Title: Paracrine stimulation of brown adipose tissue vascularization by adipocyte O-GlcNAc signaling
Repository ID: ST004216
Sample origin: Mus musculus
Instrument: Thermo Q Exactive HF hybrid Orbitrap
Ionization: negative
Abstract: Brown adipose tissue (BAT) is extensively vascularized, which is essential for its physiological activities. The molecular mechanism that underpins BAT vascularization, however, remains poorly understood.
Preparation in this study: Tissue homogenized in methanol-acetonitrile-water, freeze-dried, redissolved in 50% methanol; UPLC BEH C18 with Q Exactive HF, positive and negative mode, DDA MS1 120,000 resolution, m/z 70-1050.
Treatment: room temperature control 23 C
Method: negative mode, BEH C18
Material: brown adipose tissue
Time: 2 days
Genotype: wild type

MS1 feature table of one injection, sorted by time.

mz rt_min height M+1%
110.9758 9.16 1.6e5 -
345.2433 9.16 9.9e4 25
330.2206 9.16 4.2e4 -
583.1183 9.16 3.6e4 36
487.1354 9.16 2.9e4 -
384.2210 9.16 2.9e4 -
423.1820 9.16 2.4e4 -
439.1113 9.16 2.1e4 -
397.2959 9.16 1.3e4 -
237.1859 9.18 2.5e5 15
381.1131 9.18 1.5e5 27
389.2307 9.18 3.3e4 -
339.2538 9.18 1.4e4 -
305.1735 9.18 1.1e4 -
284.2230 9.19 3.2e4 -
361.1327 9.19 2.4e4 -
391.2520 9.19 1.2e4 -
327.1637 9.19 1.2e4 -
337.1995 9.20 1.6e5 14
293.2121 9.20 1.6e5 -
685.2629 9.20 1.1e5 30
354.1898 9.20 1.0e5 20
529.3309 9.20 6.0e4 -
753.2515 9.20 4.3e4 -
365.2697 9.20 3.4e4 21
405.1869 9.20 3.1e4 -
327.1705 9.20 2.0e4 -
277.1225 9.20 2.0e4 -
821.2378 9.20 1.9e4 -
305.1889 9.20 1.6e4 -
455.2412 9.21 9.2e4 -
593.2731 9.21 5.7e4 31
584.3570 9.21 2.8e4 -
457.2737 9.21 1.5e4 -
319.2277 9.22 1.3e5 -
560.2997 9.22 5.4e4 -
542.2516 9.22 2.6e4 -
481.2567 9.23 9.6e4 28
496.3039 9.23 5.3e4 -
692.2843 9.23 2.9e4 -
